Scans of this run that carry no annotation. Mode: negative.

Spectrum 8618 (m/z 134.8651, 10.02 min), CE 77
strong (>30%): 134.866
weak (<5%): 45.178 46.883 47.607 53.675 57.212 65.167 86.513 96.348 131.288

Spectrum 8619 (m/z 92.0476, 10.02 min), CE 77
strong (>30%): 92.047
medium (5-30%): 41.518 49.465

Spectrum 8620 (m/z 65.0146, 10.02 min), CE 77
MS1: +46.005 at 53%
strong (>30%): 65.015
medium (5-30%): 56.052

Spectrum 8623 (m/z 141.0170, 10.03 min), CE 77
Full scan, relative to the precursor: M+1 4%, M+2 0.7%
strong (>30%): 59.014

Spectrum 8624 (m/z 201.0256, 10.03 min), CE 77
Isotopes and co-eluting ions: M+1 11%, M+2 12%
strong (>30%): 59.014
medium (5-30%): 157.036
weak (<5%): 85.767 120.306 201.023

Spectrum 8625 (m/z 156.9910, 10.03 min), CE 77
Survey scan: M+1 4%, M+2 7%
strong (>30%): 59.014
weak (<5%): 45.339 53.439 95.595

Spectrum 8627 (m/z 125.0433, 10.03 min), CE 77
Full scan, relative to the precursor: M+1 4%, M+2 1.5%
strong (>30%): 59.014
weak (<5%): 40.831 49.715 53.495 112.640

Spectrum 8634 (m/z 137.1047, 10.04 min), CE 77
strong (>30%): 137.104
medium (5-30%): 49.988 50.771 66.528

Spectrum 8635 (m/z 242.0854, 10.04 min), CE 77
strong (>30%): 160.083
medium (5-30%): 69.632 80.354 88.046 113.662 128.811

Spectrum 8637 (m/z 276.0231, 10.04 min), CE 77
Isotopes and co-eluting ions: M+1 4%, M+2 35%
strong (>30%): 145.062 145.538 149.759 168.995 171.009

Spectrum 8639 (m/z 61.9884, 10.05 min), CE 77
strong (>30%): 61.988
medium (5-30%): 45.994

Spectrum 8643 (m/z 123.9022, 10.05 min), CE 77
strong (>30%): 123.902
medium (5-30%): 45.989 58.900 59.014 71.949

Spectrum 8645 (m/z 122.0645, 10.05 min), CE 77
strong (>30%): 61.988 76.032 122.065
medium (5-30%): 89.915 98.980

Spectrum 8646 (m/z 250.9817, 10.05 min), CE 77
strong (>30%): 55.885 64.034 64.439 65.651 66.227 105.875 127.243 204.632

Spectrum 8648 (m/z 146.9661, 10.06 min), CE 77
strong (>30%): 61.988
weak (<5%): 45.994

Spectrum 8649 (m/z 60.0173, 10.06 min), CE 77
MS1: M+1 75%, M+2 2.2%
strong (>30%): 60.017

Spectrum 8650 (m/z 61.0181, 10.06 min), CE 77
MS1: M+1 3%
strong (>30%): 61.018

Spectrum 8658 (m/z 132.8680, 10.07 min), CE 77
strong (>30%): 132.868
weak (<5%): 65.069 72.880 87.022 93.883

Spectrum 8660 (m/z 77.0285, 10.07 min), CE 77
strong (>30%): 77.029
medium (5-30%): 52.526

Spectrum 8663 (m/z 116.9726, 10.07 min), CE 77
strong (>30%): 70.915 99.926
medium (5-30%): 71.050

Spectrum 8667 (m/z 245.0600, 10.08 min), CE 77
strong (>30%): 61.988 160.083
medium (5-30%): 98.063 143.055

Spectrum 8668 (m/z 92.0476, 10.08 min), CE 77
strong (>30%): 92.048
medium (5-30%): 46.524 47.220 52.388 65.015

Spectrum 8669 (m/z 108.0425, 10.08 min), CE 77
strong (>30%): 77.029 108.042
weak (<5%): 60.986

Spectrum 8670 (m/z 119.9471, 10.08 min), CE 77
strong (>30%): 61.988
medium (5-30%): 67.055

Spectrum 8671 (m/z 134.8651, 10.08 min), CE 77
strong (>30%): 134.866
weak (<5%): 53.729 69.888 74.256

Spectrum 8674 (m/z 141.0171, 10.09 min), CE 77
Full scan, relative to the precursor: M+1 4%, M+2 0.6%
strong (>30%): 59.014

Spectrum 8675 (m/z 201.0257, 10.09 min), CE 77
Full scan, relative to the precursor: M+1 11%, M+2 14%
strong (>30%): 59.014
medium (5-30%): 157.036 201.026
weak (<5%): 51.042 63.984

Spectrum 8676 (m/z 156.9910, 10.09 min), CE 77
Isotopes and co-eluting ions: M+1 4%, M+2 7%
strong (>30%): 59.014
medium (5-30%): 53.035

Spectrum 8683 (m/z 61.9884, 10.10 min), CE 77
strong (>30%): 61.988
medium (5-30%): 45.994

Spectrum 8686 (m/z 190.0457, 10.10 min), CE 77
strong (>30%): 77.029 108.043
medium (5-30%): 61.365 65.590 144.735 153.214 178.180 182.718 185.492

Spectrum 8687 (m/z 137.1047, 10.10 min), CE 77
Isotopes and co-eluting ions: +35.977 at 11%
strong (>30%): 137.105
medium (5-30%): 40.928 43.010 94.980 114.870

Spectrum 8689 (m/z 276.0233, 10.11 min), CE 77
strong (>30%): 56.529 117.575 136.063 168.993 171.009

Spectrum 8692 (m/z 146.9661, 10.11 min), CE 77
strong (>30%): 61.988
weak (<5%): 45.994

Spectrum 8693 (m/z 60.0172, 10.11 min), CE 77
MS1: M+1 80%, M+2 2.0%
strong (>30%): 60.017

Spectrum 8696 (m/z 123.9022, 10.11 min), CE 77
strong (>30%): 123.902
medium (5-30%): 93.878 94.030

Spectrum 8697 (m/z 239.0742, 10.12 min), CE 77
strong (>30%): 108.043
medium (5-30%): 77.029
weak (<5%): 82.837 96.468 118.828 228.568

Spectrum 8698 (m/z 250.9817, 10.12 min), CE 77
strong (>30%): 87.009 125.167 192.971

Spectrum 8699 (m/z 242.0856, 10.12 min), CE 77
strong (>30%): 160.083
medium (5-30%): 83.999 87.345 108.456 121.725

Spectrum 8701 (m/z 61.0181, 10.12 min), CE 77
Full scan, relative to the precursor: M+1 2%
strong (>30%): 61.018

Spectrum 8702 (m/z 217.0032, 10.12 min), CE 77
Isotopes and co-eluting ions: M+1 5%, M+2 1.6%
strong (>30%): 59.014 174.993
medium (5-30%): 217.004
weak (<5%): 88.934 205.960

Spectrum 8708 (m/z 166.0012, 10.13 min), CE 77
strong (>30%): 77.029 108.043
medium (5-30%): 42.639 62.159 94.210

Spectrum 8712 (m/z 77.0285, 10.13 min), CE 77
strong (>30%): 77.029
weak (<5%): 42.986

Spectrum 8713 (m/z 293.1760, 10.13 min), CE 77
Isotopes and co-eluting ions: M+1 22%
strong (>30%): 220.147 221.155 236.105
medium (5-30%): 66.882 250.158 274.882

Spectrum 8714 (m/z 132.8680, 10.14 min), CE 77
strong (>30%): 132.868
medium (5-30%): 48.757 50.846 83.579
weak (<5%): 46.436 52.336 54.589 65.397 67.129 89.102 93.255

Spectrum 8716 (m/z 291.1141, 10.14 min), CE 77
strong (>30%): 160.082
medium (5-30%): 51.004 70.327 109.343 163.438 176.364

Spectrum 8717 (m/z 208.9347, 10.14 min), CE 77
strong (>30%): 61.988 64.594

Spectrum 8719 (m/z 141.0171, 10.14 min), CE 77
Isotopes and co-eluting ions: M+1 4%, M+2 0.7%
strong (>30%): 59.014

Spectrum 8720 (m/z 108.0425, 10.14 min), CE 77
strong (>30%): 77.029 108.043

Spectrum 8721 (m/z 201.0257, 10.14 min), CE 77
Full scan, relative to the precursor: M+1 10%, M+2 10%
strong (>30%): 59.014
medium (5-30%): 157.037 201.025
weak (<5%): 197.915

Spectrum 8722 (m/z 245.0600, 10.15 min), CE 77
strong (>30%): 61.988 160.083
medium (5-30%): 98.063 143.056

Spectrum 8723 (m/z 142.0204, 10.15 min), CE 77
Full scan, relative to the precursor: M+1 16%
strong (>30%): 59.014 60.017
medium (5-30%): 46.211 86.610

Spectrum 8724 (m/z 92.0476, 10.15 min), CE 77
strong (>30%): 92.048
medium (5-30%): 47.017 65.015

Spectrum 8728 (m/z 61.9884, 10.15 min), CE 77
strong (>30%): 61.988
medium (5-30%): 45.994

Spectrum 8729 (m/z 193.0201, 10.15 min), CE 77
strong (>30%): 61.988
medium (5-30%): 108.043
weak (<5%): 45.994 77.029

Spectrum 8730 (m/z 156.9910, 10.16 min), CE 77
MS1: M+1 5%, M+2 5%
strong (>30%): 59.014
weak (<5%): 69.192 74.635 80.308 103.538 118.282

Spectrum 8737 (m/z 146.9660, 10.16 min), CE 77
strong (>30%): 61.988
weak (<5%): 45.994

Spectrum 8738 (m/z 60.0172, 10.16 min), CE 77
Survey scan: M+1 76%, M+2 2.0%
strong (>30%): 60.017

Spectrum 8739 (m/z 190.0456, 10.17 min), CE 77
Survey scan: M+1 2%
strong (>30%): 108.043
medium (5-30%): 77.029
weak (<5%): 43.731 66.720 81.158 99.108 107.182 173.729 174.612 187.469

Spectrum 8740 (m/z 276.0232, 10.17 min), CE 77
strong (>30%): 53.923 168.993 171.009 268.923

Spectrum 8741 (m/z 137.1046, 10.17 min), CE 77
strong (>30%): 137.104
medium (5-30%): 43.515 45.604 83.458 87.262 94.981

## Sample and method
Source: Escherichia coli
MS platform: Thermo Orbitrap Exploris 240
Strain: clinical isolate
Time: 2 h
Treatment: untreated growth control
Material: bacterial cell pellet
Sample: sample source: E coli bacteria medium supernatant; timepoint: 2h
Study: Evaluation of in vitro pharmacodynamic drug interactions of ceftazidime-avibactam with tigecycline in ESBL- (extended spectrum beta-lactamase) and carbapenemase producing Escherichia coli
